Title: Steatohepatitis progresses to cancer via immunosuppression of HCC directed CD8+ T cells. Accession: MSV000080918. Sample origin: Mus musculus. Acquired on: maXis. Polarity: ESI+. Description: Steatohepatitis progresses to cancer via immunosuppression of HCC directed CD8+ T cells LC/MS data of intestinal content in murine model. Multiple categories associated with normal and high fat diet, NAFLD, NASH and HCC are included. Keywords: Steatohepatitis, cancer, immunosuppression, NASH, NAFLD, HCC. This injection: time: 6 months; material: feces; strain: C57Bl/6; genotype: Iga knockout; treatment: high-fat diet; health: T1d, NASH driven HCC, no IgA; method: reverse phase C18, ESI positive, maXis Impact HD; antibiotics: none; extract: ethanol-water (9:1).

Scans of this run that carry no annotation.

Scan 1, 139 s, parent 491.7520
85.0350;7|86.1003;10|110.0735;14|129.0993;13|131.1191;13|159.0821;14|173.1362;11|186.1255;9|200.1024;8|201.1241;14|205.0965;8|208.1031;13|225.0993;12|229.1507;8|236.1033;8|240.1347;31|242.1505;17|243.1391;9|255.1409;21|256.1207;8|275.1753;14|282.1243;8|298.1402;7|316.1663;7|359.1261;8|363.7111;8|386.2094;32|440.2106;8|452.2326;9|483.2282;8|489.2318;9|489.2661;9|489.3090;9|489.7587;14|490.2223;9|491.7537;100

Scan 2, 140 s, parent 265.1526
84.0455;7|86.0994;38|87.1028;16|102.1135;7|116.0717;34|118.0917;8|120.0803;100|121.0851;10|129.9944;8|136.0064;6|138.9814;7|140.0823;6|142.1022;11|170.0541;7|175.1176;13|176.1299;9|198.1412;12|200.0704;8|207.1344;9|210.9900;7|215.0352;7|215.1401;12|223.1210;8|240.2114;8|241.0837;8|246.1555;9|249.1349;11|252.0955;7|254.0871;8|260.1401;7|265.1521;59

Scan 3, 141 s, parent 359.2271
84.0455;32|84.0828;20|86.0980;98|101.0729;17|104.0509;15|110.0723;24|116.0743;45|129.0672;23|129.1030;24|132.1010;80|136.0734;33|171.1109;23|182.1278;53|187.1055;46|197.1275;48|199.1092;21|200.1399;24|201.1281;17|214.1591;18|215.1347;33|227.1018;29|227.1726;17|228.1346;40|242.1463;29|243.1322;41|270.1379;16|276.1695;18|326.6646;17|340.1800;19|341.2200;24|342.2191;23|348.6746;15|354.1688;29|357.2146;67|357.7018;17|359.2256;100

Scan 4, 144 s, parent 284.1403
81.0756;16|84.0819;28|86.0987;68|87.0579;23|97.0697;15|98.1091;16|104.0552;22|116.0725;100|120.0819;45|130.0531;21|130.0663;21|143.1167;78|147.1185;17|149.1339;26|150.0635;16|156.0807;15|159.0612;21|159.0865;20|167.0929;20|170.0338;25|170.0945;16|171.1101;28|175.1181;20|187.1407;18|201.0787;19|220.1111;15|222.1056;38|226.1405;26|227.1180;29|246.1078;44|256.1361;18|267.1182;62|270.1222;19|272.1743;22

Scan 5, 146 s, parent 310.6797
84.0846;5|86.0980;13|119.0478;7|120.0816;100|121.0841;16|127.0894;5|130.0872;5|136.0791;12|139.0541;4|141.0976;6|146.0602;5|147.1127;8|157.1154;5|157.1374;8|162.1163;4|175.1188;6|176.1239;5|177.0983;6|191.1196;6|204.1291;6|205.0994;18|213.1294;5|215.1142;5|231.1070;4|232.1438;13|258.1461;4|267.1480;5|292.6819;5|293.1292;5|295.1432;5|302.6860;4|302.7451;4|309.1353;5|309.1510;6|309.1780;7|310.6774;34

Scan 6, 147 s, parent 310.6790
86.0981;36|104.0539;5|116.0724;5|120.0817;100|121.0852;7|136.0734;12|146.0612;6|147.1137;4|157.1327;5|158.0945;4|175.1189;7|177.0994;6|201.1201;4|221.1397;6|232.1377;6|242.1450;4|244.1698;6|260.1952;5|265.2469;5|276.1367;5|277.1445;5|307.1837;4|309.0729;4|309.1381;13|310.6789;28

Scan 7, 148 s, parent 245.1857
84.0840;4|85.0432;9|86.0979;100|91.0574;9|110.0719;20|112.0876;16|113.0900;5|114.0875;6|116.0679;4|119.0626;5|120.0812;10|128.0853;4|132.0990;6|138.0682;5|142.0701;5|150.0690;5|172.1150;7|173.1267;7|176.9063;5|199.1066;5|200.0798;4|208.0786;5|208.1135;5|210.1478;4|219.1387;6|226.0506;5|229.0616;6|237.1496;6|245.1833;79

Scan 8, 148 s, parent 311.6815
84.0821;7|86.0974;13|120.0817;100|121.0859;10|129.1051;6|130.0883;5|131.0821;15|147.1136;11|159.0791;12|175.1199;9|177.1010;9|205.1005;11|215.1119;5|232.1397;6|260.1975;6|292.1257;4|303.1733;6|310.1747;5|311.6818;14

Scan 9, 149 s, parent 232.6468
84.0811;8|86.0977;11|111.0903;4|120.0815;100|129.1053;12|130.0885;11|143.1169;7|147.1142;20|148.1050;6|153.0921;4|177.1033;54|178.1016;6|199.1553;4|204.1338;21|205.0960;7|231.1165;5

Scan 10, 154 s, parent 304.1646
83.0645;14|86.0988;40|110.0716;20|111.0770;17|113.0622;17|136.0775;22|146.0606;20|147.1111;14|157.1354;23|181.0659;13|185.1283;21|185.1662;18|187.0825;21|187.1093;13|187.1502;14|188.0705;100|200.1422;16|203.0710;13|205.0924;31|206.0801;14|212.0968;20|218.1442;14|253.8020;14|260.1485;15|268.1472;15|271.0919;14|275.0533;14|275.1223;14|276.1382;22|287.1490;31|301.1716;16|302.1582;25|304.1678;54

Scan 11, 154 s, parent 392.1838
86.0984;97|102.0581;28|104.0560;18|120.0823;76|126.0574;22|129.1011;28|132.1048;26|136.0731;20|150.0595;26|166.0901;19|167.0814;25|171.1091;24|173.1280;19|183.1110;25|186.1724;18|209.0893;19|213.1664;18|225.0693;19|228.1335;22|233.0970;18|240.0826;22|243.1362;47|244.1663;52|245.1120;77|249.1352;20|260.2011;18|261.0934;18|277.1336;25|279.1352;100|296.1300;18|312.1869;18|337.1726;33|375.1955;28|385.6946;23|389.7154;18|390.2122;28

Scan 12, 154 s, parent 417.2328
86.0974;100|120.0809;34|129.1018;26|136.0764;40|159.0798;34|169.0645;17|173.1298;47|181.0695;18|183.1111;21|185.0432;17|193.0987;21|195.1497;17|201.1231;17|215.1089;25|215.1380;55|217.1161;20|219.1328;18|225.0905;20|231.1689;39|233.1481;20|243.0610;20|248.1395;27|260.1971;18|286.1345;19|300.1555;42|339.2275;48|348.8781;24|365.2040;32|401.1747;21|407.7010;34|414.6642;21|414.9031;24|415.1744;26|415.2610;33|415.7219;20|417.2336;84

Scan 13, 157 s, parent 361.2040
86.0986;28|101.0731;7|120.0815;65|121.0837;5|129.1014;5|158.0933;18|160.1180;7|171.1152;5|173.0902;5|175.1193;13|176.1068;10|177.1064;6|183.1117;7|189.1247;5|190.1178;4|201.1228;5|205.0975;7|215.1115;10|215.1379;7|221.1277;100|222.1279;15|228.1322;5|229.1174;24|232.1354;4|243.1338;13|247.1095;4|249.1238;35|250.1221;5|306.1436;5|310.6799;12|328.1943;6|345.2228;4|350.2144;5|352.2008;8|359.2232;4|361.2047;35

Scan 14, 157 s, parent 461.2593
86.0978;56|110.0708;22|116.0714;24|129.1036;31|136.0782;31|147.0720;26|158.0970;23|169.1352;23|173.1273;51|200.1382;29|201.0865;20|201.1256;37|203.1022;26|215.1367;51|217.1152;30|217.1402;52|219.1303;46|231.1713;36|232.1754;28|233.1005;23|233.1462;19|243.1363;36|245.1311;25|260.1625;63|264.0654;21|277.1161;21|314.2031;23|328.1552;23|330.1685;21|344.1422;22|344.1868;34|442.2657;29|459.1965;20|459.2523;22|459.7237;19|461.2639;100

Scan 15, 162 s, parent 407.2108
84.0455;9|84.0826;7|102.0563;8|120.0814;26|129.1046;12|130.0856;11|136.0762;33|147.1135;23|201.1237;6|202.0839;6|246.1222;12|247.1082;22|264.1343;7|274.1200;6|275.0996;11|294.1810;39|295.1856;5|393.2451;14|398.2057;100|398.7050;49|399.2054;11|403.1619;8|404.1483;17|407.2112;90

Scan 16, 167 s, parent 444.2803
84.0831;19|86.0984;72|101.0734;20|110.0720;16|120.0810;43|129.1065;17|136.0768;36|143.1168;17|147.1109;34|173.1288;17|185.1666;42|200.1033;33|200.1396;19|213.1032;17|213.1680;23|214.1242;27|214.1625;17|215.1382;76|216.1401;28|227.1705;21|228.1325;38|229.1547;100|243.1319;27|247.1151;17|250.1225;17|268.1762;17|276.1591;16|278.1138;22|302.1537;16|313.1921;41|326.2436;26|327.2067;28|441.7417;21|442.2328;21|442.2667;58|444.2830;31

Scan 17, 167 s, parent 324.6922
86.0989;60|88.0410;25|116.0713;35|120.0823;100|124.0749;18|129.1010;41|147.1145;47|157.0942;19|159.0902;21|159.1144;16|173.0770;18|175.1170;16|177.0681;15|181.0973;49|192.0680;37|193.0965;15|195.0978;20|196.1091;13|199.1765;28|208.0602;23|209.0695;18|224.1021;13|227.1742;30|229.1606;34|239.1087;21|258.0410;16|278.1336;17|297.8438;13|313.1899;14|314.3811;17|315.1412;15|321.8229;17|322.1768;26|323.1405;16

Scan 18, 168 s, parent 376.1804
86.0980;21|104.0543;8|116.0717;9|120.0824;100|130.0637;10|132.1008;5|136.0775;8|159.0894;14|160.0934;5|167.0828;9|169.0749;5|170.0655;5|175.0928;5|175.1187;10|176.1221;8|189.0894;9|198.1356;5|200.1423;11|215.1409;8|217.0975;5|227.1031;7|228.1317;5|229.1316;5|234.1222;8|237.1124;6|243.1372;11|244.1314;5|246.1867;8|257.1093;5|262.1152;22|273.1256;10|356.2417;7|358.6561;7|367.6660;19|374.2401;18|376.1816;59

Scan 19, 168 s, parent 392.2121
84.0834;41|86.0990;74|87.0557;26|91.0577;21|110.0748;19|120.0819;23|129.1003;52|132.0830;38|132.1044;23|136.0766;100|142.0791;22|169.1129;19|171.1125;32|175.0878;20|175.1160;28|188.0799;27|205.0973;50|217.1147;21|229.0990;23|229.1565;61|233.0916;27|243.1359;22|246.1230;20|249.1601;41|260.1006;39|261.1166;35|274.1270;23|277.1070;19|309.1694;22|329.1745;27|349.6866;25|350.2187;20|360.6931;22|382.1911;20|390.1812;23|390.2295;23

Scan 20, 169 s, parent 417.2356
86.0984;100|120.0833;54|127.0512;32|129.1056;18|130.0681;19|130.0856;20|132.0842;17|136.0773;29|143.1202;43|147.1111;18|171.1124;37|189.1203;36|199.1789;25|201.1247;32|202.1085;41|213.1577;21|215.1199;20|216.1300;21|226.0845;20|227.1728;20|245.1829;18|251.1041;18|286.1536;22|300.1978;27|302.1613;18|308.1646;18|326.2451;18|330.1969;20|332.1844;23|340.7210;21|400.2289;20|411.9421;18|412.1389;19|415.2244;31|415.2966;20|417.2319;76

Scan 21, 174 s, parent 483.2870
86.0974;29|129.1009;20|136.0760;31|147.1184;16|171.0787;10|175.1171;29|185.0903;17|186.0961;18|187.1459;21|195.0754;11|197.1259;22|200.1183;10|200.1425;11|203.1212;20|213.0864;17|215.1445;26|244.1326;9|245.0822;9|294.1789;10|314.1365;10|328.2208;22|329.2229;9|385.2382;10|399.2264;9|409.2078;11|411.2517;10|417.1993;13|425.7715;16|474.2823;16|474.7847;9|480.2655;15|480.9145;12|481.2590;29|481.3028;19|481.3456;10|483.2875;100

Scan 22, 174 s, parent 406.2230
84.0820;12|86.0982;32|104.0534;11|116.0723;12|120.0806;92|132.0985;5|136.0773;11|147.1140;6|159.0788;5|162.0567;5|172.0774;7|175.0667;7|185.1650;12|186.1715;6|200.0827;6|200.1344;6|201.1178;5|204.1301;5|213.1634;20|233.1629;43|245.1353;5|246.1741;5|254.1773;6|261.1539;25|288.1011;10|289.1236;7|304.1765;5|306.1073;5|321.2067;5|339.2138;7|374.2321;5|377.2158;9|397.2196;10|403.8695;5|404.1855;9|406.2198;100

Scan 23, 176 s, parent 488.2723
116.0729;37|120.0829;77|136.0752;32|147.0764;49|157.1372;30|171.1138;28|187.1171;30|189.0938;29|195.1149;29|200.1380;100|201.1467;40|213.1259;63|215.1377;64|217.1137;32|228.1316;61|229.1510;71|243.1073;31|243.1371;29|245.1313;76|270.1669;30|279.1442;38|286.1639;44|288.1024;32|312.1565;30|339.1701;33|357.1794;84|360.1810;31|372.1898;34|374.2130;37|386.8140;40|393.2217;32|407.2158;37|411.2061;31|425.2289;29|485.3011;33|486.2684;50

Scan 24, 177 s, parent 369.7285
86.0975;41|91.0551;11|116.0667;10|118.0904;11|120.0829;15|139.0503;12|157.1343;31|170.0597;12|173.1348;18|175.1179;14|185.1307;28|189.1228;14|193.9520;10|197.1282;10|201.1269;16|207.1133;22|219.1378;10|223.1469;15|227.1063;11|235.1077;15|236.8202;11|242.1458;10|255.1577;10|259.1126;16|296.1349;19|297.1897;25|297.7096;13|311.1845;18|321.2138;10|332.2162;20|349.1863;10|359.7093;14|361.2377;11|368.1818;11|368.2081;16|369.7287;100

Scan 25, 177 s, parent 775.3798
101.0722;15|129.1040;19|166.0683;10|169.0971;13|186.1232;40|195.0819;10|213.0837;13|214.1170;49|215.1363;20|231.1104;12|244.0900;13|284.0932;10|292.0992;13|303.0983;12|327.1962;14|342.1815;10|343.1600;13|357.1881;18|362.2070;12|420.1849;12|420.2150;18|453.2224;11|486.2244;12|498.2102;15|530.2444;13|546.2346;11|698.3246;11|755.7946;10|771.3533;10|771.3890;10|772.3560;20|772.4326;10|772.4675;11|773.3912;32|773.6349;12|775.3807;100

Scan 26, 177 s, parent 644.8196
84.0474;20|126.0556;84|134.1023;21|162.0763;21|169.0968;19|173.1261;21|201.1223;61|204.0861;22|215.1385;100|216.1390;18|229.1532;23|230.1134;21|263.1366;23|288.1843;19|310.1176;31|312.1878;19|315.1317;19|328.1869;20|347.2139;23|359.2105;19|377.1912;21|383.1877;25|429.2372;31|440.1074;19|510.1906;19|513.2275;27|546.3267;21|571.7986;41|572.3002;40|598.2678;23|633.3265;19|641.3274;42|641.3565;51|642.3185;37|643.2647;19|644.8235;31

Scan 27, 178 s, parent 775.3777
84.0834;11|155.0831;11|180.0502;9|186.1229;60|187.1202;12|197.0752;9|213.0909;10|214.1189;26|217.0809;11|229.1089;17|243.1370;13|261.1146;9|271.1319;11|301.1160;11|317.1753;10|354.1444;13|359.1287;9|383.2393;8|441.1906;13|472.2300;9|473.2325;9|533.2849;9|556.2945;11|564.7496;12|569.2527;9|655.2251;11|660.3344;11|706.3599;11|733.2936;10|735.8549;9|751.3276;12|771.3466;12|772.3823;13|772.4345;9|773.3979;31|775.3779;100

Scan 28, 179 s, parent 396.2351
86.0979;59|106.0569;17|116.0694;23|120.0791;100|129.1027;20|130.0835;17|136.0768;23|143.1207;28|146.9544;17|159.0890;17|200.0628;15|201.1143;21|204.1296;16|214.1140;21|219.1479;40|225.0962;16|229.1529;41|235.1369;19|242.1557;20|243.1367;20|247.1444;20|249.1204;23|263.1368;30|277.1110;22|306.1406;20|317.0917;16|335.1196;17|347.1871;18|371.7213;17|376.6743;16|377.1798;19|379.1381;16|394.1888;23|394.2232;37|394.7155;38|396.2345;81

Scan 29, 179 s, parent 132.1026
86.0812;9|86.0988;67|122.0211;5|132.1034;100

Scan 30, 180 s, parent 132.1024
78.9964;12|86.0980;18|87.1020;11|104.0075;5|122.0185;8|132.1037;100

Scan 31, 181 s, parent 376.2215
84.0472;17|86.0981;61|93.0627;12|102.0564;29|104.0527;17|116.0732;56|120.0804;60|133.0401;12|143.1173;100|157.0743;13|171.1092;31|172.1264;12|175.1170;12|176.0724;12|178.1330;17|185.1258;13|192.0673;13|215.1351;49|227.1749;24|229.1550;25|235.0919;12|237.1348;14|243.1339;66|261.1432;12|263.1346;19|263.1559;13|279.1300;15|286.0845;13|310.1864;13|318.6980;12|320.1844;14|328.1385;12|335.1758;14|348.1763;18|374.2317;18|376.2264;67

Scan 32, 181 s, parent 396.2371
86.0988;82|104.0545;22|112.0972;19|120.0825;59|136.0764;39|139.0528;17|143.1181;17|159.0834;23|166.1308;21|171.1133;39|187.1088;26|200.1417;20|201.1220;32|201.1416;19|213.1256;33|215.1314;18|219.1472;29|227.9955;21|229.1144;41|235.1127;23|238.0523;18|243.0924;20|246.1845;25|247.1408;17|263.1527;26|337.1802;45|348.1290;20|358.2404;21|358.9359;19|376.0176;33|376.1505;27|376.1845;22|392.7289;18|393.7221;20|394.2905;22|396.2391;100

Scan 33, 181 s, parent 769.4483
129.0664;9|171.1120;22|173.1295;8|197.1296;7|203.1029;80|204.1038;15|205.1047;8|213.1200;16|215.1365;9|230.1515;7|240.1311;33|241.1328;9|256.1660;7|258.1451;11|267.1072;8|268.1700;10|311.2026;13|329.2153;8|339.2042;15|352.1380;8|357.2159;20|358.2123;8|409.0786;8|413.2341;37|436.2594;12|525.2461;8|545.2421;11|549.3538;7|569.5955;7|591.3068;9|661.2926;8|678.8830;7|765.8502;11|766.3839;18|766.8398;12|769.4453;100

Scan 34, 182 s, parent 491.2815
86.0973;75|110.0702;28|116.0741;47|136.0757;27|181.0588;17|187.1037;26|189.1259;22|200.1400;39|207.1099;21|209.1369;30|213.1241;18|215.1390;17|216.1036;20|223.1543;25|229.1554;53|233.1227;17|263.1448;40|264.1439;28|284.1225;17|320.0817;17|350.1851;17|363.1810;18|376.2166;22|379.1625;20|389.1976;23|399.7573;19|428.1978;17|452.1826;19|462.2431;18|465.5511;18|467.2390;28|482.7546;23|483.8133;18|488.2924;27|489.2376;64|491.2780;100

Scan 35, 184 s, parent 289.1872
75.0278;7|76.0260;9|84.0850;12|86.0657;7|86.0981;100|87.1011;7|98.9768;6|120.0819;31|129.0992;9|138.9821;7|146.0576;6|147.1142;10|156.0835;14|162.1065;7|165.1373;6|171.1146;6|173.0589;8|175.1142;7|177.1033;15|178.0955;8|181.1101;6|184.0901;6|189.0981;6|189.1324;9|197.0860;7|206.0994;10|215.1514;9|221.1567;9|226.0887;6|233.1239;8|238.0798;8|244.1052;9|244.1605;13|261.0777;8|270.1926;8|277.1597;8

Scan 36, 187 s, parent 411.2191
86.0989;32|104.0542;9|120.0816;100|121.0854;8|130.0690;6|130.0921;5|136.0751;6|147.1101;7|156.0782;5|159.0915;10|160.0937;4|173.1289;9|183.1120;5|184.0694;7|199.0813;5|213.1208;7|221.1152;5|226.1200;6|227.0961;4|233.0217;4|233.1642;36|234.1704;11|244.1272;5|261.1584;30|262.1581;6|270.1495;4|340.2244;5|375.1959;7|402.7091;4|404.2299;5|409.2359;7|411.2207;60

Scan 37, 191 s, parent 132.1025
86.0982;100|132.1017;94

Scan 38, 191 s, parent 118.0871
105.5015;13|107.2955;5|118.0874;100

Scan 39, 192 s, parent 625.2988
86.0969;7|120.0823;31|136.0753;13|169.0632;7|177.0999;10|187.1086;74|188.1097;16|198.1311;5|199.0898;6|207.1174;5|217.0964;6|229.1528;35|230.1130;5|231.1152;9|235.1061;9|264.1276;7|272.1763;6|274.1183;12|292.1227;12|333.1574;5|359.1822;5|360.1895;5|371.1661;6|389.1556;5|411.1947;7|413.9738;5|439.2146;6|476.7375;7|607.7450;5|621.8577;7|622.0196;17|622.2613;6|622.3266;7|622.7897;5|623.3367;13|625.2978;100

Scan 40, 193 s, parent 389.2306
86.0997;100|116.0707;28|120.0796;79|129.1030;31|130.0691;28|132.0427;15|159.1064;27|166.0883;25|179.0578;17|191.1145;45|201.1236;17|219.1021;16|228.1398;18|229.1032;16|233.1657;15|233.1969;15|236.0959;16|236.1205;26|258.0885;15|272.1838;19|273.1231;20|294.1649;16|295.9697;17|314.1546;21|315.1534;16|333.1215;22|334.1429;23|344.1676;24|350.1956;16|365.1820;15|374.2140;18|378.2360;33|378.7313;32|387.1542;15|387.2275;21|387.6852;15
